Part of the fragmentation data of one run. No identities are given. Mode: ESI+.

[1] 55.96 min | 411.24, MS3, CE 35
strong (>30%): 245.041 246.156 263.067 264.177
medium (5-30%): 165.816 217.206 218.107 393.253
weak (<5%): 166.893

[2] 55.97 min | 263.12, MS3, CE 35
strong (>30%): 165.994 217.260
medium (5-30%): 245.159

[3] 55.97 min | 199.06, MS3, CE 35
strong (>30%): 171.001 181.027
medium (5-30%): 131.006 152.867 156.947
weak (<5%): 117.542 142.743 184.149

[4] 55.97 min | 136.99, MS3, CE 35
strong (>30%): 79.768 93.088

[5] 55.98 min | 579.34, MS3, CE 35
strong (>30%): 482.407
medium (5-30%): 436.253 483.299
weak (<5%): 285.054 317.341 464.385

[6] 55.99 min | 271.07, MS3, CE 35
strong (>30%): 152.889 215.032 243.039 253.060
medium (5-30%): 149.003 158.903 172.521 181.145 187.026 225.203 228.764
weak (<5%): 197.462 201.051

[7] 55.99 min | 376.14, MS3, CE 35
strong (>30%): 232.209 358.025
medium (5-30%): 185.947 195.730 214.185 340.600

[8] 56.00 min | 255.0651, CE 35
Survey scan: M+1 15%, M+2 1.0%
strong (>30%): 136.968 199.113 227.055
medium (5-30%): 145.007 156.957 180.976 200.139 208.955 210.988 228.159 237.095
weak (<5%): 148.809 165.022 192.960 238.173

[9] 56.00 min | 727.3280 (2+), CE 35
strong (>30%): 579.291 580.287
medium (5-30%): 433.408 465.183 581.531 591.577 605.036 661.619 682.523 700.199 702.358 710.478
weak (<5%): 344.233 359.146 482.522 483.286 553.038 557.530 562.584 564.441 615.479 642.895 701.535 705.842 709.109 715.983 1033.000 1368.833

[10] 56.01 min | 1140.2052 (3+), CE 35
strong (>30%): 1926.432 1934.278 1993.633
medium (5-30%): 818.217 933.369 1009.440 1019.484 1051.336 1083.250 1100.879 1109.874 1116.443 1125.782 1151.559 1152.703 1420.651 1421.612 1470.262 1576.696 1595.026 1603.869 1613.993 1895.281 1912.294 1946.737 1964.340 1997.221 1998.504

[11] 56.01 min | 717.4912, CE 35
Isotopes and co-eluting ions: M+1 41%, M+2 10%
strong (>30%): 473.251 586.454
medium (5-30%): 439.228 487.250 552.343 558.385 585.811 600.289 699.448
weak (<5%): 261.054 281.098 326.105 360.270 374.185 392.129 411.423 445.290 453.269 505.228 541.364 671.355

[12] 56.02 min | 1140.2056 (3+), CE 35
strong (>30%): 1961.899 1975.294 1980.221 1987.608 1993.692 1999.859
medium (5-30%): 1614.051 1890.545 1926.515 1953.418 1976.437 1986.658
weak (<5%): 933.141 1001.130 1082.893 1116.728 1122.478 1151.734 1420.716 1470.167 1854.364 1883.956 1923.096 1931.272 1933.428 1948.524 1966.043 1984.294

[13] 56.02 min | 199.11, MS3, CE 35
strong (>30%): 170.981 181.023
medium (5-30%): 129.126 130.925 153.072 155.134 156.962 168.916
weak (<5%): 172.346

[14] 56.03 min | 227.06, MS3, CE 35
strong (>30%): 199.137
medium (5-30%): 148.716 157.091 171.057 185.072 208.909
weak (<5%): 133.261 156.353 182.817

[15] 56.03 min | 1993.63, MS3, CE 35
strong (>30%): 1919.870 1938.031 1943.583 1989.600
medium (5-30%): 1823.335 1831.115 1843.156 1867.756 1876.281 1893.160 1900.649 1908.437 1927.977 1932.439 1937.009 1944.402 1945.489 1946.447 1949.256 1959.062 1980.605 1986.892 1991.951
weak (<5%): 1810.437 1940.023 1942.138 1952.437 1975.834

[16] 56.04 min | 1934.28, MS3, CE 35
strong (>30%): 1818.763 1829.766 1840.493 1882.353 1906.978 1929.407
medium (5-30%): 1663.114 1896.602 1902.155 1903.019 1904.745 1915.423 1917.656 1919.225 1920.212 1921.221
weak (<5%): 1079.273 1335.641 1461.069 1636.933 1827.625 1867.592 1880.685 1893.412 1909.898

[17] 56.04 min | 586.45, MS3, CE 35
strong (>30%): 473.189 558.422
medium (5-30%): 439.374 445.247 487.323 541.443 568.267
weak (<5%): 326.204 360.104 374.099 411.409 459.154 483.217

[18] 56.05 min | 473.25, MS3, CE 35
strong (>30%): 360.144 445.333
medium (5-30%): 374.268 428.298 444.713
weak (<5%): 227.208 261.209 326.259 329.269

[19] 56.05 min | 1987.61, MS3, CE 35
strong (>30%): 1906.418 1952.123 1982.565
medium (5-30%): 1821.156 1835.711 1844.094 1849.072 1872.930 1904.231 1909.163 1911.044 1942.220 1943.151 1944.473 1949.984 1952.770 1972.602
weak (<5%): 1848.230 1869.087 1882.701 1900.739 1903.069 1908.139 1912.212 1938.039 1954.977 1975.603 1979.959

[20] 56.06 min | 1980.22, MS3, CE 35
strong (>30%): 1909.990 1912.401 1959.668 1964.808 1966.770 1967.719 1978.440
medium (5-30%): 1799.222 1832.109 1889.711 1934.469 1935.116 1946.933 1970.443 1972.545 1974.009
weak (<5%): 1082.663 1738.481 1782.232 1855.870 1895.511 1902.957 1914.688 1924.556 1926.285 1928.176 1960.825 1975.952

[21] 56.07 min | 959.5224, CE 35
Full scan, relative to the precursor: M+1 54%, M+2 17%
strong (>30%): 484.463 487.454 565.402 580.436 665.496 690.260 748.425 764.748 801.818 807.740 810.471 821.493 846.574 856.664 861.841 914.137 931.656 941.900
medium (5-30%): 508.324 542.279 741.607 775.493 782.652 795.937 804.266 845.455 893.786 923.975

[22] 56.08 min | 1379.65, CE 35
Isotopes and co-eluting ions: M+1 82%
strong (>30%): 1017.525 1149.713 1167.500 1190.861 1230.594 1241.516 1255.555 1267.909 1287.572 1325.111 1359.525
medium (5-30%): 421.173 715.713 773.596 840.659 845.288 866.669 954.655 969.635 1015.653 1083.084 1090.780 1134.639 1187.001 1196.919 1261.582 1349.503 1358.435

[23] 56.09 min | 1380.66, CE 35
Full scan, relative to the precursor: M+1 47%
strong (>30%): 963.653 1083.696 1098.200 1101.565 1117.594 1131.947 1167.217 1168.751 1309.142 1337.168 1350.327 1359.239 1361.960
medium (5-30%): 629.648 767.388 768.576 817.396 879.914 988.364 1039.362 1071.623 1146.830 1225.213 1274.420 1276.251 1295.710 1305.471 1334.266

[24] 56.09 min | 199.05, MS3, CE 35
strong (>30%): 180.966
medium (5-30%): 153.021 155.012 157.018 171.090
weak (<5%): 130.753 181.605 184.032

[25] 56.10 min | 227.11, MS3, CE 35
strong (>30%): 199.052
medium (5-30%): 157.021 171.343 180.608 184.978 209.098

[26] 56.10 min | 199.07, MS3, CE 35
strong (>30%): 171.006 180.995
medium (5-30%): 131.087 143.118 153.063
weak (<5%): 156.989 168.921

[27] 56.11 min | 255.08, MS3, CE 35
strong (>30%): 136.881 199.025 227.111
medium (5-30%): 144.875 165.142 181.136 184.997 237.230
weak (<5%): 119.030 200.130 211.180 212.166

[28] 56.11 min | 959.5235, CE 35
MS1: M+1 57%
strong (>30%): 488.193 604.382 741.365 770.801 843.382 880.113 940.451 941.485 942.799
medium (5-30%): 467.509 482.969 517.252 559.873 595.340 658.325 680.360 698.565 705.157 713.393 794.589 812.564 828.757 831.392 846.739 868.664 897.292 902.936 924.712

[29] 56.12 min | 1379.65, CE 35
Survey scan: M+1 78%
strong (>30%): 834.640 879.856 927.698 989.301 998.511 1035.130 1085.412 1115.166 1117.535 1145.535 1167.571 1257.115 1272.702 1273.391 1305.065 1305.844 1309.301 1335.304 1360.528
medium (5-30%): 689.378 896.673 980.490 1078.582 1195.627 1202.791 1247.686 1287.359 1291.194

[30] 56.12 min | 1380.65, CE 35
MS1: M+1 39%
strong (>30%): 946.469 1117.428 1167.543 1359.407 1362.365
medium (5-30%): 612.494 756.452 817.472 888.037 1016.779 1037.642 1147.114 1152.226 1186.299 1235.447 1237.121 1237.748 1260.093 1265.901 1267.946 1273.941 1306.241 1309.633 1319.884 1321.666 1336.699 1363.742 1365.266

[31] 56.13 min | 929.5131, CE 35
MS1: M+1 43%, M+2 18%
strong (>30%): 491.419 551.259 562.354 605.535 748.800 752.356 786.512 796.374 797.277 839.369
medium (5-30%): 480.562 580.793 588.397 599.330 671.633 674.196 717.532 746.410 764.589 779.221 800.919 814.568 816.768 832.480 841.878 910.264

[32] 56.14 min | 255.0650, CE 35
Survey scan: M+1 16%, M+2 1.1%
strong (>30%): 136.947 199.045 227.070
medium (5-30%): 145.040 200.028 209.013 228.167 237.079
weak (<5%): 132.985 138.055 157.008 165.038 181.019 185.031 211.096 213.129 238.164

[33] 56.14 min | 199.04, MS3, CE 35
strong (>30%): 181.079
medium (5-30%): 157.040 171.105 172.419 181.998
weak (<5%): 130.972 143.113 153.040 155.001 184.272 197.110

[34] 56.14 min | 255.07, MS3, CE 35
strong (>30%): 136.905 199.157 227.143 236.998
medium (5-30%): 148.790 155.081 169.244 181.131 185.141 193.177 210.746
weak (<5%): 131.053 132.888 141.106 144.950 153.181 157.168 170.958 209.061

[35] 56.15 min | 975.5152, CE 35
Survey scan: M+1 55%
strong (>30%): 844.349
medium (5-30%): 600.306 716.625 731.337 745.042 816.404 819.301 826.480 886.593 957.539
weak (<5%): 300.185 658.347 688.408 696.306 703.319 709.350 730.519 828.759 854.578 862.507 901.972 903.430 929.442

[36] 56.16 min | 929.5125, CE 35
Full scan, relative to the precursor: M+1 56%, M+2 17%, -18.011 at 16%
strong (>30%): 423.132 442.836 630.595 657.221 685.406 717.546 764.595 798.499 812.260 816.652 824.523 854.345 863.279 864.164 911.489
medium (5-30%): 536.011 599.523 639.164 656.246 701.344 724.551 770.581 782.175 851.334 862.001 884.598 895.630 918.901

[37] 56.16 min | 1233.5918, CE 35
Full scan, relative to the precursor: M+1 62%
strong (>30%): 469.235 759.065 834.534 853.212 888.578 953.578 1070.858 1095.887 1104.156 1118.401 1154.767 1176.768 1197.487 1220.594
medium (5-30%): 760.606 971.567 1047.365 1085.560 1101.027 1170.705 1196.840

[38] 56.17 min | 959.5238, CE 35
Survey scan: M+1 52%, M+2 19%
strong (>30%): 642.656 725.486 812.626 827.471 853.275 868.749 913.282 915.477 940.936
medium (5-30%): 302.066 463.082 519.659 552.250 620.203 679.227 713.010 714.441 737.104 810.066 825.455 828.819 844.145 857.825 879.313 904.670 908.417 914.278 924.963

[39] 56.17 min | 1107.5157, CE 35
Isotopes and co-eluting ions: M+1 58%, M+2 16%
strong (>30%): 958.379 976.225 1089.448
medium (5-30%): 456.295 485.347 542.267 570.312 587.128 601.315 693.555 699.342 743.308 783.692 818.113 837.524 884.737 902.444 911.668 925.469 930.464 932.297 934.553 945.232 959.885 965.715 977.140 1034.174 1096.329

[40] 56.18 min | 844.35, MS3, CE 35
strong (>30%): 799.435 816.388 826.446
medium (5-30%): 444.181 630.371 658.310 668.738 688.182 695.378 697.481 713.313 715.426 728.463 731.319 742.331 745.239 768.240 773.345 783.493 825.280
weak (<5%): 373.008 505.253 561.343 600.265 610.461 640.494 660.400 800.342

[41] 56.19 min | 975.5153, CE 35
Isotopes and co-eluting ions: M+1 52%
strong (>30%): 731.292 844.371
medium (5-30%): 600.298 745.185 816.486 826.420 957.381
weak (<5%): 615.291 703.208 715.263 748.397 798.938 858.465 929.473 939.663

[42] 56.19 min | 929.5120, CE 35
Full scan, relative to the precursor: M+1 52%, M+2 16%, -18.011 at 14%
strong (>30%): 685.464 753.332 753.975 767.300 782.243 798.474 890.821 908.965 911.460 916.275
medium (5-30%): 554.291 556.380 659.141 675.484 698.689 701.456 703.764 717.421 725.350 727.535 814.426 816.627 858.337 868.725 870.808 893.438 897.101 918.026

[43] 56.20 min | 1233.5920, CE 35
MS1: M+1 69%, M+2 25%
strong (>30%): 507.552 713.229 728.404 873.146 907.101 916.687 949.882 987.526 988.936 1003.192 1177.895
medium (5-30%): 784.136 810.741

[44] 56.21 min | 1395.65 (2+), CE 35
strong (>30%): 1935.043 1953.780 1976.817 1985.308 1996.998
medium (5-30%): 1882.266 1928.929 1946.768 1962.874 1968.838 1975.963 1979.439 1981.840 1989.572
weak (<5%): 1377.777 1528.929 1740.558 1795.642 1813.225 1854.565 1858.573 1900.363 1901.699 1924.141 1995.466 1997.930

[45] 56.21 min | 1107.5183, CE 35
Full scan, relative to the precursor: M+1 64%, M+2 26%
strong (>30%): 958.609 966.208 1089.583
medium (5-30%): 431.048 462.085 520.179 556.150 653.443 673.112 719.166 791.784 838.637 845.710 879.720 881.108 972.892 975.566 991.562 992.779 1047.111 1057.779 1070.902 1090.691

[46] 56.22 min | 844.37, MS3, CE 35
strong (>30%): 688.424 715.355 751.460 799.715 816.323 826.707
medium (5-30%): 414.077 504.362 543.628 711.024

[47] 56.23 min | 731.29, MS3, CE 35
strong (>30%): 498.279 602.577 655.194
medium (5-30%): 568.824

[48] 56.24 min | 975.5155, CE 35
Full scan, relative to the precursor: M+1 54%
strong (>30%): 844.359
medium (5-30%): 600.334 615.234 633.025 731.261 745.472 816.263 826.448 957.497
weak (<5%): 439.435 457.444 562.399 572.366 686.276 742.528 789.980 799.429 845.079 861.718 894.087 958.804

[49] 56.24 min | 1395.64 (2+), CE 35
strong (>30%): 1857.686 1895.429 1900.433 1945.545 1959.060 1984.250 1989.842
medium (5-30%): 1367.086 1553.080 1581.152 1644.436 1849.532 1877.933 1905.544 1916.870 1926.444 1938.395 1950.143 1953.490 1962.168 1963.570 1973.734 1974.999 1976.831 1980.530 1986.743 1992.801 1999.839

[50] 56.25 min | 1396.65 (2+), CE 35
strong (>30%): 1874.622 1963.863
medium (5-30%): 1680.917 1908.912 1912.527 1923.715 1933.234 1939.457 1949.557 1951.233 1955.929 1960.734 1961.661 1962.800 1964.763 1967.198 1968.417 1969.274 1990.217 1992.853
weak (<5%): 1315.493 1589.867 1865.229 1877.492 1921.931 1938.713 1981.041 1985.908

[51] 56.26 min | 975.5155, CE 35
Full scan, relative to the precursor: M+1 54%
strong (>30%): 844.311 845.486
medium (5-30%): 439.354 457.316 597.255 600.388 615.242 632.728 688.139 731.299 732.228 745.320 813.319 816.368 817.347 826.432 827.491 957.494 958.391
weak (<5%): 421.438 633.391 651.210 713.416 746.480 748.166 799.336 858.520 938.612

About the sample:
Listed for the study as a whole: food metagenome, blank sample
Mass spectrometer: LTQ-FT (Thermo Fisher Scientific)
Sample: organism: food metagenome; food: Natto
Title: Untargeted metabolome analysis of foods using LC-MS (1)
